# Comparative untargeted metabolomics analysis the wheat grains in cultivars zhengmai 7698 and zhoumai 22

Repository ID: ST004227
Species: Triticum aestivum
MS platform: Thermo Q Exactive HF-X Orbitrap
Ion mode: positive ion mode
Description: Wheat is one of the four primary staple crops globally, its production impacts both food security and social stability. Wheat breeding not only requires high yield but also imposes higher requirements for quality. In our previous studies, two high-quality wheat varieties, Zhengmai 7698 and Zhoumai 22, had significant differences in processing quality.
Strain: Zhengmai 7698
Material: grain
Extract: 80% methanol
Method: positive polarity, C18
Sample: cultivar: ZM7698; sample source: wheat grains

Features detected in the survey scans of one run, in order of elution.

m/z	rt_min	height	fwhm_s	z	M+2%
465.218	11.27	1.3e7	5	1	-
647.485	11.27	9.2e6	10	1	-
967.719	11.27	7.5e6	18	-	-
177.055	11.27	7.4e6	7	-	-
870.539	11.27	6.3e6	8	-	-
925.709	11.27	5.0e6	19	-	-
1107.802	11.27	5.0e6	4	1	-
387.278	11.27	4.6e6	6	-	-
833.582	11.27	4.2e6	24	-	-
371.301	11.27	3.9e6	5	-	-
636.552	11.27	3.6e6	8	-	-
607.492	11.28	5.2e6	7	1	-
907.698	11.28	3.7e6	14	1	-
403.327	11.28	1.0e7	5	1	-
172.094	11.28	9.5e6	58	-	-
639.559	11.28	6.9e6	9	-	-
355.252	11.28	6.5e6	5	-	-
157.084	11.28	4.7e6	51	-	-
601.423	11.28	4.5e6	9	-	-
651.460	11.28	4.5e6	6	1	-
428.360	11.28	4.2e6	6	-	-
634.540	11.29	2.4e7	7	-	-
1086.805	11.29	6.5e6	4	1	-
639.545	11.29	5.4e6	5	-	-
835.530	11.29	5.1e6	25	-	-
573.487	11.29	4.8e6	24	1	-
419.352	11.29	4.8e6	5	-	-
822.562	11.29	3.6e6	9	-	-
445.271	11.29	3.4e6	17	-	-
522.597	11.30	1.9e7	5	1	-
601.480	11.30	1.2e7	8	-	-
441.334	11.30	9.8e6	5	1	-
1256.002	11.30	7.2e6	6	1	75
573.413	11.30	6.5e6	5	1	-
859.522	11.30	5.1e6	30	-	-
877.481	11.30	3.3e6	17	-	-
693.564	11.30	3.3e6	7	-	-
655.468	11.31	2.3e7	6	1	17
645.470	11.31	1.8e7	6	1	-
451.318	11.31	1.1e7	5	1	-
805.583	11.31	6.5e6	5	-	-
758.464	11.31	5.2e6	6	-	-
855.498	11.31	4.9e6	14	-	-
774.562	11.31	4.0e6	9	1	-
437.339	11.32	4.1e6	16	-	-
201.073	11.32	3.3e6	53	-	-
758.503	11.33	9.7e6	8	1	-
633.508	11.33	9.6e6	7	1	-
284.295	11.33	8.9e6	6	1	-
204.957	11.33	6.6e6	12	-	-
689.473	11.33	4.8e6	3	1	-
1204.056	11.33	4.3e6	8	1	49
272.944	11.34	7.9e6	15	-	-
971.593	11.34	3.5e6	4	-	-
425.341	11.35	1.0e7	6	1	-
780.482	11.35	6.3e6	18	-	-
1397.058	11.35	6.0e6	7	1	40
833.537	11.35	5.0e6	6	-	-
1431.065	11.35	4.9e6	5	1	43
977.579	11.35	4.5e6	17	1	-
408.919	11.35	4.0e6	11	-	-
409.329	11.35	3.5e6	4	-	-
447.323	11.36	7.0e6	5	1	-
111.021	11.36	6.4e6	68	-	-
668.619	11.37	1.2e7	5	1	-
916.525	11.37	8.5e6	8	-	-
340.932	11.37	4.1e6	11	-	-
116.986	11.38	2.6e7	44	-	-
781.052	11.38	1.8e7	10	1	-
133.002	11.38	7.5e6	50	-	-
645.628	11.38	4.7e6	4	-	-
784.486	11.39	1.9e7	12	1	-
968.634	11.39	1.8e7	12	1	-
955.597	11.39	6.9e6	6	1	-
582.546	11.39	3.8e6	8	-	-
911.567	11.39	3.3e6	8	-	-
766.579	11.40	1.4e7	8	1	12
1159.332	11.40	9.2e6	9	2	-
917.529	11.40	4.3e6	9	-	-
1193.328	11.40	3.9e6	6	2	-
760.512	11.41	3.8e6	16	-	-
826.545	11.42	3.7e6	8	1	-
184.073	11.43	2.4e7	17	-	-
758.650	11.43	1.7e7	15	1	-
780.635	11.43	8.6e6	11	1	-
137.066	11.43	5.8e6	24	-	-
796.523	11.44	2.4e7	11	1	19
390.773	11.44	1.8e7	12	2	-
770.056	11.44	1.0e7	9	1	-
620.534	11.44	7.7e6	8	1	-
449.339	11.44	6.7e6	6	1	-
335.243	11.44	5.1e6	11	-	-
141.031	11.45	1.2e7	65	-	-
603.524	11.45	5.2e6	20	-	-
483.808	11.45	4.2e6	7	-	-
166.061	11.45	4.0e6	22	-	-
151.045	11.46	1.0e7	24	1	-
105.040	11.46	7.9e6	23	-	-
758.415	11.46	5.0e6	4	3	-
119.056	11.47	5.1e6	27	-	-
960.663	11.47	3.7e6	6	1	-
694.633	11.47	3.5e6	7	1	-
483.306	11.48	5.5e6	7	1	-
758.464	11.48	5.4e6	6	1	-
107.288	11.48	5.1e6	8	-	-
381.268	11.48	4.2e6	6	-	-
411.325	11.49	2.0e7	5	1	-
191.107	11.49	1.5e7	5	1	-
410.318	11.49	1.1e7	5	-	-
779.542	11.49	7.8e6	13	-	-
151.075	11.49	7.6e6	5	-	-
449.281	11.49	3.5e6	3	-	-
220.935	11.50	1.4e7	9	-	-
432.300	11.50	1.1e7	6	-	-
492.299	11.50	6.2e6	6	-	-
834.598	11.50	4.9e6	9	1	-
418.880	11.50	4.4e6	7	-	-
981.593	11.50	3.9e6	7	1	-
610.516	11.50	3.4e6	11	-	-
463.318	11.50	3.3e6	8	-	-
716.229	11.50	3.3e6	6	1	-
870.077	11.51	7.3e6	7	2	-
503.444	11.51	6.9e6	19	1	-
721.185	11.51	6.5e6	7	1	54
910.508	11.51	4.9e6	10	-	-
415.357	11.51	4.6e6	5	-	-
778.542	11.52	1.9e7	17	-	-
645.470	11.52	1.2e7	6	1	-
350.892	11.52	9.2e6	8	-	-
833.481	11.52	5.0e6	5	1	-
369.336	11.52	3.5e6	4	-	-
480.478	11.52	3.3e6	8	-	-
284.295	11.53	1.6e7	6	1	-
471.299	11.53	1.4e7	6	1	-
1156.324	11.53	7.9e6	9	2	-
811.537	11.53	3.4e6	11	-	-
360.302	11.54	6.0e6	5	-	-
769.020	11.54	5.8e6	9	2	-
822.642	11.54	3.7e6	14	1	-
591.932	11.54	3.2e6	4	-	-
583.397	11.55	1.6e7	6	1	-
438.343	11.55	8.8e6	6	1	-
152.947	11.55	5.6e6	25	-	-
480.850	11.55	3.6e6	9	-	-
610.809	11.55	3.3e6	5	-	-
645.368	11.55	3.3e6	5	-	-
567.429	11.56	2.3e7	6	2	-
812.616	11.56	1.7e7	15	-	-
843.525	11.56	9.3e6	13	-	-
314.931	11.56	6.4e6	13	-	-
406.317	11.56	6.1e6	5	-	-
412.863	11.56	5.7e6	15	-	-
816.026	11.56	5.4e6	9	2	-
593.598	11.56	4.9e6	8	1	-
681.507	11.56	4.1e6	7	-	-
149.003	11.56	3.5e6	6	-	-
376.298	11.57	2.2e7	8	1	9
357.315	11.57	7.7e6	5	2	-
303.305	11.57	7.7e6	5	-	-
566.624	11.57	6.0e6	6	1	-
633.510	11.57	5.9e6	8	1	-
653.478	11.57	5.3e6	6	-	-
204.661	11.57	4.6e6	6	-	-
444.889	11.57	4.0e6	13	-	-
320.198	11.57	3.8e6	16	-	-
675.423	11.57	3.3e6	5	-	-
615.580	11.58	2.4e7	13	1	10
552.252	11.58	2.1e7	5	1	-
509.418	11.58	1.5e7	6	1	-
408.315	11.58	9.9e6	5	-	-
454.320	11.58	8.7e6	5	1	-
779.050	11.58	8.1e6	15	-	-
1157.329	11.58	7.9e6	10	-	-
768.519	11.58	7.0e6	9	-	-
502.329	11.58	6.2e6	13	-	-
1157.831	11.58	4.3e6	15	-	-
589.481	11.58	4.0e6	10	-	-
351.221	11.59	2.1e7	16	1	-
282.905	11.59	1.5e7	17	-	-
426.287	11.59	7.6e6	9	-	-
327.220	11.59	4.7e6	8	-	-
682.210	11.59	3.5e6	2	-	-
842.522	11.60	1.8e7	14	-	-
149.002	11.60	1.4e7	5	-	-
230.966	11.61	2.3e7	22	-	-
449.339	11.61	1.1e7	6	1	-
427.357	11.61	1.0e7	6	1	-
813.619	11.61	8.5e6	16	1	-
398.256	11.61	6.5e6	14	-	-
542.821	11.61	4.8e6	12	-	-
486.364	11.61	4.7e6	13	-	-
221.617	11.61	4.4e6	18	-	-
951.725	11.61	4.1e6	12	-	-
149.006	11.62	1.8e7	5	-	-
410.762	11.62	5.7e6	16	-	-
543.336	11.62	5.1e6	5	-	-
927.726	11.62	3.8e6	15	1	-
703.482	11.62	3.5e6	14	-	-
965.705	11.62	3.3e6	16	1	-
263.994	11.63	4.3e6	21	-	-
